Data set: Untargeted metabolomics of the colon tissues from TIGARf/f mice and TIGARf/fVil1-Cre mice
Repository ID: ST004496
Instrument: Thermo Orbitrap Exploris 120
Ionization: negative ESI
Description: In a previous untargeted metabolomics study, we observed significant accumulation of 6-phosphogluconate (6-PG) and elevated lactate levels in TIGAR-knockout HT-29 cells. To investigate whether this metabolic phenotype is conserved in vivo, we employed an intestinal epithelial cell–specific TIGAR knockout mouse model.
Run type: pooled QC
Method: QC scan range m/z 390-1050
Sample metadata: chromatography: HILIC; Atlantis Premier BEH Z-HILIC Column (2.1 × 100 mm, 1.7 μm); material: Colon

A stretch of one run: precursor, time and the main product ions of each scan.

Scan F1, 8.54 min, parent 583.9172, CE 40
s (above 25% of base peak): m/z 201.071	202.079	203.087
m (5-25%): m/z 61.989	146.966
w (below 5%): m/z 281.796	337.907	451.726

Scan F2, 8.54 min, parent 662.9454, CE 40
s (above 25% of base peak): m/z 201.072	202.079	203.087
m (5-25%): m/z 61.989	146.966	202.056
w (below 5%): m/z 56.895	63.044	102.892

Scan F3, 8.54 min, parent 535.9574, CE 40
s (above 25% of base peak): m/z 201.072	202.079	203.087
m (5-25%): m/z 61.988
w (below 5%): m/z 82.087	94.884	143.991	331.961

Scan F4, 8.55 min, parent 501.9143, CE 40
s (above 25% of base peak): m/z 201.071	202.079	203.087
m (5-25%): m/z 61.988	146.966
w (below 5%): m/z 144.000	146.038	156.184	202.978	287.353

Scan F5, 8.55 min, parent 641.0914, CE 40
s (above 25% of base peak): m/z 201.072	202.079	203.087
m (5-25%): m/z 61.988	202.056
w (below 5%): m/z 146.966	271.852	564.663

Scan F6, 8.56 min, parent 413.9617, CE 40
s (above 25% of base peak): m/z 61.988	201.072	202.079	203.087
m (5-25%): m/z 143.992	249.957
w (below 5%): m/z 331.959	342.759

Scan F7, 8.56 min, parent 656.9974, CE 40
s (above 25% of base peak): m/z 201.072	202.079	203.087
m (5-25%): m/z 246.982
w (below 5%): m/z 61.988	109.899	210.905	238.166	246.897	316.112	410.988

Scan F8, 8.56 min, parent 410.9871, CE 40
s (above 25% of base peak): m/z 59.014	141.017	201.071	202.079	203.087	246.982
m (5-25%): m/z 328.985
w (below 5%): m/z 65.008	205.884	385.729

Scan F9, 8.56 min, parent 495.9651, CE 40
s (above 25% of base peak): m/z 201.072	202.079	203.087
m (5-25%): m/z 61.988	331.961
w (below 5%): m/z 203.051	249.957	266.049	374.203	469.359

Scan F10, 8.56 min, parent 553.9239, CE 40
s (above 25% of base peak): m/z 201.071	202.079	203.087
m (5-25%): m/z 61.988
w (below 5%): m/z 56.929	144.154	193.079	225.910	307.916	544.348

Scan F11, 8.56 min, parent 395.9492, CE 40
s (above 25% of base peak): m/z 201.072	202.079	203.087
m (5-25%): m/z 61.989	146.965
w (below 5%): m/z 60.937	112.002	161.104	231.002

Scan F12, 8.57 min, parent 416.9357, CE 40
s (above 25% of base peak): m/z 201.072	202.079	203.087
m (5-25%): m/z 61.988	146.966

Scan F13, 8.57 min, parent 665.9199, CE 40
s (above 25% of base peak): m/z 201.072	202.079	203.087
m (5-25%): m/z 61.989	146.966
w (below 5%): m/z 53.004	106.972	228.223	336.900	522.115	548.879

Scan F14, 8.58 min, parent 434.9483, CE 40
s (above 25% of base peak): m/z 201.072	202.079	203.087
m (5-25%): m/z 188.940	206.952
w (below 5%): m/z 52.906	93.105	162.108	200.817	202.976

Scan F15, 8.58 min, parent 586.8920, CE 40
s (above 25% of base peak): m/z 201.071	202.079	203.087
m (5-25%): m/z 61.989	146.966
w (below 5%): m/z 129.020	134.977	199.920	202.056	258.755	560.316

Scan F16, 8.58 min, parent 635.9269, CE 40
s (above 25% of base peak): m/z 201.071	202.079	203.087
m (5-25%): m/z 61.989
w (below 5%): m/z 54.958	72.055	119.948	132.847	186.216	307.914	353.997	484.390

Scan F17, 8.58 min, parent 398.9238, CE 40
s (above 25% of base peak): m/z 201.072	202.079	203.087
m (5-25%): m/z 61.988	146.966
w (below 5%): m/z 297.837

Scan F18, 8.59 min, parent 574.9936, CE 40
s (above 25% of base peak): m/z 201.072	202.079	203.087
m (5-25%): m/z 59.014	141.017	328.987
w (below 5%): m/z 89.979	107.079	202.059	246.981	409.023	486.265

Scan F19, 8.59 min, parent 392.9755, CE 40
s (above 25% of base peak): m/z 201.071	202.079	203.087
m (5-25%): m/z 61.988	146.966	392.975
w (below 5%): m/z 70.928	107.029	138.029	188.940	202.979	203.052

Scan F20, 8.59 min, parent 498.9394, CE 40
s (above 25% of base peak): m/z 201.072	202.079	203.087
m (5-25%): m/z 61.988	146.966	202.056
w (below 5%): m/z 83.120	202.978	265.135	303.264	314.197	334.931

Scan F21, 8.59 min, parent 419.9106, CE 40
s (above 25% of base peak): m/z 201.072	202.079	203.087
w (below 5%): m/z 59.989	61.989	202.979	203.035

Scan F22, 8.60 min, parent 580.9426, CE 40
s (above 25% of base peak): m/z 201.071	202.079	203.087
m (5-25%): m/z 61.988	146.966
w (below 5%): m/z 50.014	95.051	202.057	334.935

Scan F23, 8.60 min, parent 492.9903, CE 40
s (above 25% of base peak): m/z 201.072	202.079	203.087
m (5-25%): m/z 59.014	141.017	246.983
w (below 5%): m/z 61.989	130.145	202.057	233.961	282.205	328.985

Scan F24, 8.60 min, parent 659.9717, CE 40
s (above 25% of base peak): m/z 201.072	202.079	203.087
m (5-25%): m/z 61.988	331.960
w (below 5%): m/z 62.035	173.836	202.057	219.084	249.954	287.269	309.969	619.243	626.171

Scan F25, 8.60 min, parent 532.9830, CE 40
s (above 25% of base peak): m/z 201.072	202.079	203.087
w (below 5%): m/z 59.014	61.989	149.906	168.940	203.051	219.743	246.980

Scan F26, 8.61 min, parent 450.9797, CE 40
s (above 25% of base peak): m/z 201.072	202.079	203.087
m (5-25%): m/z 59.014
w (below 5%): m/z 61.988	67.005	204.971

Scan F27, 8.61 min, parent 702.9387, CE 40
s (above 25% of base peak): m/z 201.072	202.079	203.087
m (5-25%): m/z 61.988
w (below 5%): m/z 146.966	195.211	203.051	419.801	544.699	598.817

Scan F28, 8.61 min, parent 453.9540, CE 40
s (above 25% of base peak): m/z 201.071	202.079	203.087
m (5-25%): m/z 61.988
w (below 5%): m/z 50.006	203.052	268.805	319.107	446.015

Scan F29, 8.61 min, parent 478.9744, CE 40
s (above 25% of base peak): m/z 201.071	202.079	203.087
w (below 5%): m/z 61.988	202.977	203.054	434.727

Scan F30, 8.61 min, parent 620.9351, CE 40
s (above 25% of base peak): m/z 201.071	202.079	203.087
m (5-25%): m/z 61.988	202.056
w (below 5%): m/z 58.035	62.960	92.943	146.966	202.979

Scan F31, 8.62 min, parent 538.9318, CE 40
s (above 25% of base peak): m/z 201.071	202.079	203.086
m (5-25%): m/z 61.988	146.965
w (below 5%): m/z 50.920	100.140	135.113	202.977	214.895	339.009	441.161

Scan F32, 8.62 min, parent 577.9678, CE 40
s (above 25% of base peak): m/z 201.072	202.079	203.087
m (5-25%): m/z 61.988	331.960
w (below 5%): m/z 113.850	118.944	151.155	172.965	201.028	249.957	506.334

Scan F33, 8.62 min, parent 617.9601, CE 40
s (above 25% of base peak): m/z 201.071	202.079	203.087
m (5-25%): m/z 61.988
w (below 5%): m/z 78.923	146.966	202.977	228.032	234.297	331.961

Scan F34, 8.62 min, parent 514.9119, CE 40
s (above 25% of base peak): m/z 201.071	202.079	203.087
m (5-25%): m/z 61.988	146.967
w (below 5%): m/z 59.964	187.957	345.803

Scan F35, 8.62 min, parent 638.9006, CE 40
s (above 25% of base peak): m/z 201.072	202.079	203.087
m (5-25%): m/z 61.989
w (below 5%): m/z 52.951	61.975	97.018	146.966	202.103	310.934	315.874	334.736	506.060	507.515	586.199	604.090

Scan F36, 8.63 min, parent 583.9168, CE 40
s (above 25% of base peak): m/z 201.071	202.079	203.087
m (5-25%): m/z 61.989	146.967
w (below 5%): m/z 58.918	145.062

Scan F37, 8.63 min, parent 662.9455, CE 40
s (above 25% of base peak): m/z 201.071	202.079	203.087
m (5-25%): m/z 61.989	146.966
w (below 5%): m/z 54.003	93.001	202.978	334.933	473.525

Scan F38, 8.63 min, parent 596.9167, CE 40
s (above 25% of base peak): m/z 201.071	202.079	203.087
m (5-25%): m/z 61.988	146.966
w (below 5%): m/z 59.905	167.808	202.978	231.873

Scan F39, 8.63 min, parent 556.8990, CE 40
s (above 25% of base peak): m/z 201.071	202.079	203.087
m (5-25%): m/z 61.988	146.966
w (below 5%): m/z 340.996	457.030

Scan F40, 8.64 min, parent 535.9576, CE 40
s (above 25% of base peak): m/z 201.072	202.079	203.087
m (5-25%): m/z 61.989
w (below 5%): m/z 78.978	146.966	202.054	202.980	301.814	494.178

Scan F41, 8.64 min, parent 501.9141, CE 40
s (above 25% of base peak): m/z 201.072	202.079	203.087
m (5-25%): m/z 61.989	146.966
w (below 5%): m/z 249.740

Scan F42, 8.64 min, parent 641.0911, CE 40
s (above 25% of base peak): m/z 201.072	202.079	203.087
m (5-25%): m/z 61.988	202.055
w (below 5%): m/z 146.967	202.978

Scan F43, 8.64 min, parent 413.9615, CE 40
s (above 25% of base peak): m/z 61.988	201.071	202.079	203.087
m (5-25%): m/z 143.992	249.956

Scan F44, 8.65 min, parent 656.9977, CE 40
s (above 25% of base peak): m/z 201.072	202.079	203.087
m (5-25%): m/z 61.989
w (below 5%): m/z 114.950	141.017	168.084	202.978

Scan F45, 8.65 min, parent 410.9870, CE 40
s (above 25% of base peak): m/z 59.014	201.071	202.079	203.087
m (5-25%): m/z 141.017	246.981
w (below 5%): m/z 328.983

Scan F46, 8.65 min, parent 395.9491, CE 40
s (above 25% of base peak): m/z 201.071	202.079	203.087
m (5-25%): m/z 61.988	146.966	202.977
w (below 5%): m/z 179.073

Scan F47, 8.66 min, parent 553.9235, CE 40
s (above 25% of base peak): m/z 201.072	202.079	203.087
m (5-25%): m/z 61.988
w (below 5%): m/z 82.892	119.948	143.992

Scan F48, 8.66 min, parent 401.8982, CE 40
s (above 25% of base peak): m/z 201.072	202.079	203.087
m (5-25%): m/z 61.988	202.056
w (below 5%): m/z 60.082	202.977	203.051	272.795	324.971

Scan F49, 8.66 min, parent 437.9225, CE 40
s (above 25% of base peak): m/z 201.071	202.079	203.087
m (5-25%): m/z 61.989
w (below 5%): m/z 64.951	202.056	203.051	219.082

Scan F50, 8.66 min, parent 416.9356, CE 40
s (above 25% of base peak): m/z 201.072	202.079	203.087
m (5-25%): m/z 61.988	146.967
w (below 5%): m/z 171.901	195.037

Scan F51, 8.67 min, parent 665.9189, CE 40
s (above 25% of base peak): m/z 201.071	202.079	203.087
m (5-25%): m/z 61.988	146.967
w (below 5%): m/z 56.024	228.958	285.746

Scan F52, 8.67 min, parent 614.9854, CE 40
s (above 25% of base peak): m/z 201.072	202.079	203.087
m (5-25%): m/z 61.989
w (below 5%): m/z 146.967	202.054	203.052	268.255	328.988	450.704

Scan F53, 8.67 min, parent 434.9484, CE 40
s (above 25% of base peak): m/z 201.071	202.079	203.087
m (5-25%): m/z 188.940
w (below 5%): m/z 52.941	131.822	196.865	202.980	203.051	206.951	270.943

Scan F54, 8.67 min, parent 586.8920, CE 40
s (above 25% of base peak): m/z 201.072	202.079	203.087
m (5-25%): m/z 61.988	146.967
w (below 5%): m/z 65.033	146.047	346.196

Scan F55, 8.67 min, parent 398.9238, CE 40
s (above 25% of base peak): m/z 201.072	202.079	203.087
m (5-25%): m/z 61.988	146.967
w (below 5%): m/z 158.847	165.954	203.049

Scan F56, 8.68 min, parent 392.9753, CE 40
s (above 25% of base peak): m/z 201.072	202.079	203.087
m (5-25%): m/z 61.988	146.967	392.976
w (below 5%): m/z 62.054	69.035	90.877

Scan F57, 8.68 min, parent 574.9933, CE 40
s (above 25% of base peak): m/z 201.072	202.079	203.087
m (5-25%): m/z 59.014	246.982
w (below 5%): m/z 55.955	146.840	151.072	203.052	219.082	315.306

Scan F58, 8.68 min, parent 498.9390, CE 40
s (above 25% of base peak): m/z 201.072	202.079	203.087
m (5-25%): m/z 61.988	146.966
w (below 5%): m/z 70.084	334.933

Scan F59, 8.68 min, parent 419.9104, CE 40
s (above 25% of base peak): m/z 201.072	202.079	203.087
m (5-25%): m/z 61.989	202.978
w (below 5%): m/z 78.966	155.071	198.832	267.951	310.822	337.821	409.136

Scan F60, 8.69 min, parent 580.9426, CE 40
s (above 25% of base peak): m/z 201.072	202.079	203.087
m (5-25%): m/z 61.988	146.966
w (below 5%): m/z 60.024	203.052	219.083	239.031	334.937	547.731

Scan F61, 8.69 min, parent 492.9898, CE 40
s (above 25% of base peak): m/z 201.071	202.079	203.087
m (5-25%): m/z 59.014	246.981
w (below 5%): m/z 141.017	158.893	219.083	328.985

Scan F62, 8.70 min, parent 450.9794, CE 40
s (above 25% of base peak): m/z 201.071	202.079	203.087
w (below 5%): m/z 59.014	61.989	69.993	106.134	146.966	166.059	188.940	202.978	204.972	286.975

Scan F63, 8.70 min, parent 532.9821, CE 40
s (above 25% of base peak): m/z 201.072	202.079	203.087
w (below 5%): m/z 51.033	59.014	133.948	156.023	261.948
